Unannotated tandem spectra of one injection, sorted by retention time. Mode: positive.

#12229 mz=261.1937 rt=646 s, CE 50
- large: 84.0806 85.0839
- small: 56.0493 129.1021 130.1058 244.1730

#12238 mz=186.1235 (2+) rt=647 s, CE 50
- large: 70.0650
- medium: 60.0555 72.0807 175.1188 274.1873
- small: 116.0706 158.0922

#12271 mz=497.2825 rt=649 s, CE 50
- large: 70.0650
- medium: 176.2102 197.1387 497.2844

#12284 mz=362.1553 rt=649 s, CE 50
- large: 70.0651 72.0651 72.0810 84.0442 84.0807 177.1517

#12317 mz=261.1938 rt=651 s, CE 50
- large: 84.0806 85.0839
- small: 56.0494 86.0962 129.1019 130.1055 148.1161 244.1735

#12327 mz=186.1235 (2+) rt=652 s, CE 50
- large: 70.0650
- medium: 60.0555 72.0806 175.1186 274.1872
- small: 116.0704 158.0920 228.4074

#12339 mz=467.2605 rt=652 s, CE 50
- large: 55.0151 84.0809 110.0714 110.0963 164.8177 231.1230 280.1416

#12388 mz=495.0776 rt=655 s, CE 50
- large: 70.0651 84.0444 102.0545 128.9875 130.0499 148.0601 182.8771 240.0196 258.0298

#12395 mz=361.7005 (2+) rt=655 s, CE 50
- large: 84.0806 86.0965 129.1024 147.1121 187.1440 228.4176
- medium: 94.0346 126.7310 130.0869 141.1027 151.9793 228.4680 234.0136 354.2405 642.7000

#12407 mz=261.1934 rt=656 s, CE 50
- large: 84.0806 85.0839
- medium: 244.1733
- small: 56.0494 129.1021 130.1059

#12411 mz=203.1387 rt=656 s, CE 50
- large: 54.0676 70.0651 86.0962 130.0504

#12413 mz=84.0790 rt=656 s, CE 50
- large: 41.0385 56.0494
- small: 84.0806

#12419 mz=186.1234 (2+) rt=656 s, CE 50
- large: 70.0650
- medium: 60.0555 72.0807 162.2163 175.1194 228.4102 257.8485
- small: 63.0913 74.3611

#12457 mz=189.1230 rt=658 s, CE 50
- large: 44.0494 72.0807 86.0964
- medium: 52.9101

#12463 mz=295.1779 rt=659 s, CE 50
- large: 84.0806 85.0839
- small: 56.0493 129.1021

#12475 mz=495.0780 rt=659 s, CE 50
- large: 59.9950 76.1003 84.0443 84.0805 148.0596 154.1448 240.0179 310.2960 482.6602

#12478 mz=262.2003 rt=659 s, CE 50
- large: 84.0806 85.0839
- medium: 86.0874
- small: 56.0493 86.0959 129.1023 245.1762

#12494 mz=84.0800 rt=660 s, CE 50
- large: 41.0385 56.0494
- medium: 84.0806

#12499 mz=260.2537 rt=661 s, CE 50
- large: 84.0806
- small: 86.0963 129.1020 147.1127 243.1702

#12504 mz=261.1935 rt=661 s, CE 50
- large: 84.0806 85.0839
- medium: 244.1729
- small: 56.0495 129.1017 130.1060 147.1125 148.1161

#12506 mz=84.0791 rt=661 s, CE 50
- large: 41.0385 56.0494 84.0806

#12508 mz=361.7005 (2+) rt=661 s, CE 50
- large: 84.0806 129.1019
- medium: 84.0445 86.0964 89.8874 120.3909 127.0864 130.0861 141.1023 147.1124 169.0972 187.1442 214.5117 228.4008 228.4275 260.1979 445.8335 502.2252 554.3022 625.3370

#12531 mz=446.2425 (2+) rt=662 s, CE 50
- large: 104.0525 127.0865 129.1026 130.0863 141.1028 143.0815 147.1130 155.0817 169.0968 171.0767 226.1174 228.4010 228.4333 244.1655 554.3021 625.3401
- medium: 112.6699 115.0868 116.0717 117.1008 154.9911 184.2612 192.8987 233.9152 315.2047 722.3951

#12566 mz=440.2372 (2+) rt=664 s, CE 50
- large: 127.0863 156.0773 228.4273 612.3109
- medium: 110.0713 116.1136 120.9178 143.0813 155.0811 171.0753 213.7205 228.3956 269.7445 498.9287 725.3911

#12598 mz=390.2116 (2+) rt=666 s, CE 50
- large: 84.0809 127.0864 129.1017 155.0816 228.4072 277.1688 554.3026 625.3431
- medium: 93.7703 141.1020 174.5491 175.1173 298.6603 427.7553 479.9453 516.3439 538.4056

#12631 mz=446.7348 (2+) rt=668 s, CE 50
- large: 127.0864 129.1019 130.0865 141.1022 143.0814 147.1126 155.0813 228.4299 244.1656 554.3013 625.3383
- medium: 101.1078 104.0530 115.0869 130.0683 158.0923 169.0975 171.0768 175.0906 226.1194 226.1559 228.3988 255.1447 312.1667 497.2862 626.3462 722.3913 779.4183

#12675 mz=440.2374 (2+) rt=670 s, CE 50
- large: 110.0714 127.0866 143.0819 155.0813 156.0765 228.4232 341.2165 725.3990
- medium: 102.3737 157.0094

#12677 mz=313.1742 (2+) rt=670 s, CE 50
- large: 70.0649 228.4179
- medium: 86.0962 177.5484 183.6153 190.2724 292.9746 329.1933 340.0043 356.5451 400.2304 411.3285

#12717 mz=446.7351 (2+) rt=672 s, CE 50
- large: 127.0863 129.1026 141.1026 143.0818 147.1130 155.0823 171.0767 228.4254 244.1655 554.3015 625.3424
- medium: 100.7518 104.0527 115.0867 130.0867 135.4967 139.0871 148.2737 158.0915 169.0977 175.0907 201.4242 226.1549 228.3949 312.1694 497.2765 722.3937 779.4149

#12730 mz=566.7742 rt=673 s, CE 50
- large: 68.0493 70.0650 86.0601 86.0969 258.8811

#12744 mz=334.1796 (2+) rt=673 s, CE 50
- large: 86.0598 228.4253
- medium: 72.0805 76.0511 86.0964 95.8736 107.5718 119.2409 127.0865 136.8254 143.0822 228.3949 315.7805 383.4328 408.0236 554.3021

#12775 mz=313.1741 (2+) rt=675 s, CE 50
- large: 70.0650
- medium: 127.0869 228.4028 228.4353 329.1928 400.2305
- small: 86.0965 99.0353 129.0663 141.1021 155.0818 175.1185

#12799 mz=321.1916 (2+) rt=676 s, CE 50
- large: 70.0649 84.0806 110.0712 228.4175
- medium: 71.0206 77.4460 82.2001 82.3298 82.8216 111.9446 120.0808 121.6504 138.4818 147.6238 173.5779 251.1496

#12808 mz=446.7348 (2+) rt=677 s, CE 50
- large: 127.0867 141.1021 143.0820 155.0812 171.0767 226.1200 228.4122 244.1648 255.1444 497.2853 554.3021 625.3416 722.3888

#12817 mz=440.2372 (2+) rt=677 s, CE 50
- large: 127.0868 228.4023 228.4349 725.3954
- medium: 104.9848 171.0755 278.1646 312.0553 538.2906 743.5652

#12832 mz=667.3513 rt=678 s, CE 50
- large: 86.0600 171.0768 667.3511
- medium: 127.0866 143.0810 312.1695 368.1942

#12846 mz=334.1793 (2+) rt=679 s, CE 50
- large: 86.0599 228.4263
- medium: 72.0806 127.0865 141.1019 143.0811 155.0813 171.0766 228.3951 249.1463 255.1450 329.1930 400.2308 497.2871 554.3054
- small: 84.0809 91.9429 93.6041 119.0455 169.0961 175.1184 197.5735

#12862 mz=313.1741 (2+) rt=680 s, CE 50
- large: 70.0650
- medium: 127.0866 228.4137 400.2330
- small: 86.0961 111.0756 111.6892 141.1025 155.0816 175.1175 194.9525 255.1443

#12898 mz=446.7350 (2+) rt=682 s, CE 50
- large: 127.0868 129.1020 141.1026 143.0816 155.0807 163.6152 169.0972 171.0770 200.3754 209.9529 228.4081 358.0446 554.3063 563.1634 625.3394 722.4089 779.4323

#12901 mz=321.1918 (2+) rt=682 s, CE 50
- large: 70.0649 84.0806 110.0711 228.4058 228.4379
- medium: 75.7558 86.6500 94.4177 120.0809 251.1517 263.1389 521.5856

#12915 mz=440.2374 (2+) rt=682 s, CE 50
- large: 127.0863 228.4121 725.3940
- medium: 93.8302 143.0818 155.3182 171.0768 175.1182 188.2724 410.7798 726.3824

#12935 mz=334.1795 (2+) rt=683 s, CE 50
- large: 72.0808 86.0599 228.3997 228.4321 554.3095
- medium: 78.8988 83.4549 84.0805 99.1109 127.0864 143.0811 145.6919 211.2576 329.1955 385.2924 400.2274 497.2879 548.3366

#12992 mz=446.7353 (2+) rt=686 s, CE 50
- large: 127.0868 226.1175 228.3997 228.4314 673.4241
- medium: 132.6886 143.0812 143.2908 157.9983 212.0407 334.2959 486.5000

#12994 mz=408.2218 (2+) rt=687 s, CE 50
- large: 86.0601 228.4184
- medium: 110.0043 130.6235 141.9309 191.7383 228.3710 285.1658 437.5281

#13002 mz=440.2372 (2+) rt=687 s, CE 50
- large: 127.0863 136.0758 143.0808 155.0815 228.4070 725.3990
- medium: 117.4252 119.0497 134.0863 171.0763 177.4697 349.8630 588.9827 876.0580

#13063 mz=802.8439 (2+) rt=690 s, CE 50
- large: 155.0812 165.1028 171.0761 228.4009 228.4313 514.0159 551.9340 605.8503

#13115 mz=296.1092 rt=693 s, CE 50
- large: 84.0806
- small: 56.0492 189.9268

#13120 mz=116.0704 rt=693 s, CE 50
- large: 70.0650
- medium: 116.0705

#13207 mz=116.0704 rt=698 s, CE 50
- large: 70.0650
- medium: 116.0704

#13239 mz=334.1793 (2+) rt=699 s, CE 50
- large: 86.0601 228.4200
- medium: 74.0872 88.0343 89.1176 95.1744 161.3855 513.3201

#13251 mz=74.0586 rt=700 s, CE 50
- large: 56.0494 57.0334 74.0600

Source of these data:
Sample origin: Escherichia coli
Instrument: Thermo Orbitrap Exploris 240
Strain: clinical isolate
Dose: 4x MIC
Time: 2 h
Material: culture supernatant
This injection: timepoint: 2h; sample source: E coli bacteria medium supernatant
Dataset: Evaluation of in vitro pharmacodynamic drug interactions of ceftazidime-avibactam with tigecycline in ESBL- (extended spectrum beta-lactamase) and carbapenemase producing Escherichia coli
